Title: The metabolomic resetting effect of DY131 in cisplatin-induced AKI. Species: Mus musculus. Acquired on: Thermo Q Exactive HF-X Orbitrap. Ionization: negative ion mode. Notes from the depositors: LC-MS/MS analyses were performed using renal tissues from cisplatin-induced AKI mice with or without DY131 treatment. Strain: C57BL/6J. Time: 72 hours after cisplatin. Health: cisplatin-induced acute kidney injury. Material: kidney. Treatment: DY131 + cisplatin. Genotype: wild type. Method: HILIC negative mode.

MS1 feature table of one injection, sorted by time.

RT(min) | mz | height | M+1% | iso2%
9.67 | 186.112 | 1.4e4 | - | -
9.69 | 172.097 | 2.1e4 | - | -
9.69 | 168.980 | 1.8e4 | - | -
9.69 | 263.952 | 1.0e4 | - | -
9.72 | 236.952 | 8.0e4 | - | -
9.74 | 212.092 | 1.7e4 | - | -
9.74 | 167.118 | 1.4e4 | - | -
9.76 | 135.944 | 1.6e5 | - | -
9.76 | 312.855 | 2.9e4 | - | -
9.77 | 99.007 | 4.4e4 | - | -
9.77 | 168.102 | 3.1e4 | - | -
9.77 | 123.055 | 2.6e4 | - | -
9.77 | 211.108 | 1.4e4 | - | -
9.80 | 115.039 | 1.5e5 | - | -
9.80 | 176.034 | 4.8e4 | - | -
9.80 | 247.989 | 4.0e4 | - | -
9.80 | 74.024 | 1.8e4 | - | -
9.80 | 276.894 | 1.3e4 | - | -
9.80 | 314.858 | 1.2e4 | - | -
9.82 | 199.133 | 1.7e4 | - | -
9.82 | 299.006 | 1.6e4 | - | -
9.82 | 310.174 | 1.2e4 | - | -
9.84 | 330.996 | 2.7e4 | - | -
9.84 | 253.217 | 1.2e4 | - | -
9.84 | 181.071 | 1.0e4 | - | -
9.85 | 137.035 | 3.4e4 | - | -
9.85 | 209.045 | 2.3e4 | - | -
9.85 | 153.029 | 1.8e4 | - | -
9.85 | 372.970 | 1.2e4 | - | -
9.87 | 124.039 | 1.2e5 | - | -
9.87 | 340.930 | 4.2e4 | - | -
9.87 | 306.171 | 1.5e4 | - | -
9.87 | 127.896 | 1.3e4 | - | -
9.88 | 82.953 | 1.3e5 | - | -
9.88 | 254.882 | 1.9e4 | - | -
9.88 | 328.185 | 1.8e4 | - | -
9.88 | 284.919 | 1.7e4 | - | -
9.88 | 269.212 | 1.1e4 | - | -
9.92 | 192.910 | 6.4e4 | - | -
9.92 | 169.086 | 1.4e4 | - | -
9.93 | 195.905 | 2.1e5 | - | -
9.93 | 109.039 | 5.3e4 | - | -
9.93 | 270.925 | 1.5e4 | - | -
9.95 | 166.983 | 1.6e5 | - | -
9.95 | 272.883 | 1.5e5 | - | -
9.95 | 273.882 | 3.4e4 | - | -
9.95 | 244.961 | 2.1e4 | - | -
9.95 | 350.860 | 2.1e4 | - | -
9.96 | 227.004 | 5.3e4 | - | -
9.96 | 312.890 | 4.1e4 | - | -
9.96 | 207.011 | 2.2e4 | - | -
9.96 | 235.181 | 2.0e4 | - | -
9.96 | 348.935 | 2.0e4 | - | -
9.96 | 167.982 | 1.9e4 | - | -
9.96 | 258.950 | 1.8e4 | - | -
9.96 | 104.034 | 1.5e4 | - | -
9.96 | 282.957 | 1.1e4 | - | -
9.98 | 137.939 | 1.0e5 | - | -
9.98 | 297.152 | 9.3e4 | 21 | -
9.98 | 312.171 | 3.1e4 | - | -
9.98 | 154.061 | 2.6e4 | - | -
9.98 | 326.187 | 2.0e4 | - | -
9.98 | 335.902 | 1.9e4 | - | -
10.00 | 198.982 | 4.7e4 | - | -
10.00 | 276.931 | 1.6e4 | - | -
10.00 | 310.174 | 1.6e4 | - | -
10.00 | 183.102 | 1.6e4 | - | -
10.00 | 334.938 | 1.4e4 | - | -
10.00 | 283.130 | 1.4e4 | - | -
10.01 | 232.924 | 9.8e4 | - | -
10.01 | 286.911 | 3.4e4 | - | -
10.01 | 159.065 | 2.8e4 | - | -
10.01 | 339.200 | 2.0e4 | - | -
10.01 | 225.168 | 1.7e4 | - | -
10.01 | 308.187 | 1.4e4 | - | -
10.01 | 127.896 | 1.3e4 | - | -
10.03 | 137.023 | 3.3e4 | - | -
10.03 | 221.066 | 3.1e4 | - | -
10.03 | 236.105 | 1.8e4 | - | -
10.05 | 210.931 | 1.2e5 | - | -
10.05 | 157.086 | 7.3e4 | - | -
10.05 | 173.956 | 7.1e4 | - | -
10.05 | 256.960 | 4.6e4 | - | -
10.05 | 220.970 | 4.0e4 | - | -
10.05 | 300.967 | 3.8e4 | - | -
10.05 | 80.916 | 3.8e4 | - | -
10.05 | 209.933 | 3.1e4 | - | -
10.05 | 310.902 | 3.0e4 | - | -
10.05 | 292.891 | 2.5e4 | - | -
10.05 | 304.927 | 1.6e4 | - | -
10.05 | 170.081 | 1.3e4 | - | -
10.05 | 485.134 | 1.1e4 | - | -
10.06 | 199.133 | 1.5e4 | - | -
10.08 | 360.935 | 1.5e4 | - | -
10.08 | 346.056 | 1.1e4 | - | -
10.09 | 336.898 | 5.6e4 | - | -
10.09 | 140.034 | 2.2e4 | - | -
10.09 | 211.930 | 1.7e4 | - | -
10.11 | 196.994 | 1.5e5 | - | -
10.11 | 250.981 | 3.7e4 | - | -
10.11 | 106.040 | 9.5e3 | - | -
10.13 | 156.990 | 7.3e4 | - | -
10.13 | 313.931 | 2.5e4 | - | -
10.13 | 197.993 | 1.7e4 | - | -
10.13 | 86.024 | 1.6e4 | - | -
10.14 | 268.130 | 1.1e4 | - | -
10.14 | 269.212 | 1.1e4 | - | -
10.14 | 183.102 | 1.0e4 | - | -
10.16 | 134.893 | 1.6e4 | - | -
10.16 | 74.024 | 1.2e4 | - | -
10.16 | 418.901 | 1.2e4 | - | -
10.16 | 237.950 | 1.1e4 | - | -
10.18 | 254.960 | 1.6e4 | - | -
10.18 | 338.896 | 1.3e4 | - | -
10.18 | 181.050 | 1.1e4 | - | -
10.18 | 211.108 | 1.1e4 | - | -
10.24 | 192.066 | 9.4e3 | - | -
10.24 | 299.006 | 8.6e3 | - | -
10.26 | 235.953 | 1.1e5 | - | -
10.26 | 163.024 | 1.5e4 | - | -
10.28 | 95.951 | 6.2e4 | - | -
10.28 | 314.929 | 1.4e4 | - | -
10.28 | 233.923 | 1.1e4 | - | -
10.29 | 137.034 | 2.9e4 | - | -
10.29 | 139.050 | 1.3e4 | - | -
10.29 | 288.909 | 1.2e4 | - | -
10.29 | 180.041 | 1.1e4 | - | -
10.31 | 278.000 | 2.3e4 | - | -
10.31 | 200.022 | 1.1e4 | - | -
10.39 | 252.884 | 1.1e4 | - | -
10.39 | 288.950 | 1.1e4 | - | -
10.39 | 335.902 | 9.4e3 | - | -
10.39 | 299.971 | 8.2e3 | - | -
10.41 | 308.187 | 9.0e3 | - | -
10.43 | 164.071 | 9.8e3 | - | -
10.44 | 360.934 | 8.6e3 | - | -
10.44 | 278.176 | 7.1e3 | - | -
10.46 | 398.123 | 5.7e3 | - | -
10.49 | 295.227 | 7.4e3 | - | -
10.51 | 169.061 | 1.5e4 | - | -
10.51 | 269.212 | 9.8e3 | - | -
10.51 | 389.290 | 5.2e3 | - | -
10.54 | 268.130 | 8.8e3 | - | -
10.56 | 116.070 | 4.8e4 | - | -
10.56 | 280.236 | 1.8e4 | - | -
10.56 | 182.988 | 9.7e3 | - | -
10.56 | 254.015 | 9.4e3 | - | -
10.59 | 140.034 | 1.9e4 | - | -
10.59 | 223.028 | 7.7e3 | - | -
10.61 | 198.990 | 7.9e3 | - | -
10.61 | 203.988 | 6.0e3 | - | -
10.65 | 347.038 | 6.5e3 | - | -
10.66 | 326.187 | 1.1e4 | - | -
10.66 | 212.092 | 9.1e3 | - | -
10.70 | 96.976 | 2.2e4 | - | -
10.70 | 183.004 | 1.3e4 | - | -
10.71 | 167.836 | 9.7e3 | - | -
10.73 | 241.217 | 1.6e4 | - | -
10.76 | 169.833 | 1.4e4 | - | -
10.76 | 213.185 | 8.9e3 | - | -
10.80 | 182.081 | 7.4e3 | - | -
10.81 | 221.066 | 2.9e4 | - | -
10.81 | 158.911 | 2.5e4 | - | -
10.83 | 153.029 | 1.7e4 | - | -
10.83 | 180.066 | 1.3e4 | - | -
10.85 | 87.044 | 4.9e4 | - | -
10.86 | 267.090 | 1.8e4 | - | -
10.86 | 310.174 | 1.2e4 | - | -
10.86 | 398.123 | 9.5e3 | - | -
10.88 | 135.019 | 6.0e4 | - | -
10.88 | 173.081 | 1.9e4 | - | -
10.89 | 184.061 | 1.0e4 | - | -
10.91 | 192.066 | 1.2e4 | - | -
10.93 | 284.267 | 1.9e4 | - | -
10.94 | 248.973 | 7.1e4 | - | -
10.96 | 119.946 | 7.2e4 | - | -
10.96 | 99.019 | 4.9e4 | - | -
10.96 | 208.983 | 3.0e4 | - | -
10.96 | 194.081 | 1.7e4 | - | -
10.96 | 253.217 | 1.3e4 | - | -
10.98 | 129.091 | 5.6e4 | - | -
10.98 | 101.980 | 3.9e4 | - | -
10.98 | 339.927 | 2.1e4 | - | -
10.98 | 235.181 | 1.6e4 | - | -
10.98 | 203.988 | 1.2e4 | - | -
11.01 | 141.937 | 1.8e4 | - | -
11.01 | 269.915 | 1.2e4 | - | -
11.02 | 118.040 | 3.4e4 | - | -
11.04 | 162.939 | 5.3e4 | - | -
11.04 | 357.937 | 2.7e4 | - | -
11.04 | 186.932 | 1.5e4 | - | -
11.05 | 237.091 | 1.9e4 | - | -
11.07 | 86.024 | 3.3e4 | - | -
11.07 | 182.988 | 2.2e4 | - | -
11.09 | 200.911 | 2.4e4 | - | -
11.09 | 295.085 | 2.3e4 | - | -
11.09 | 169.061 | 2.3e4 | - | -
11.09 | 132.867 | 2.2e4 | - | -
11.09 | 128.900 | 2.0e4 | - | -
11.10 | 310.174 | 2.8e4 | - | -
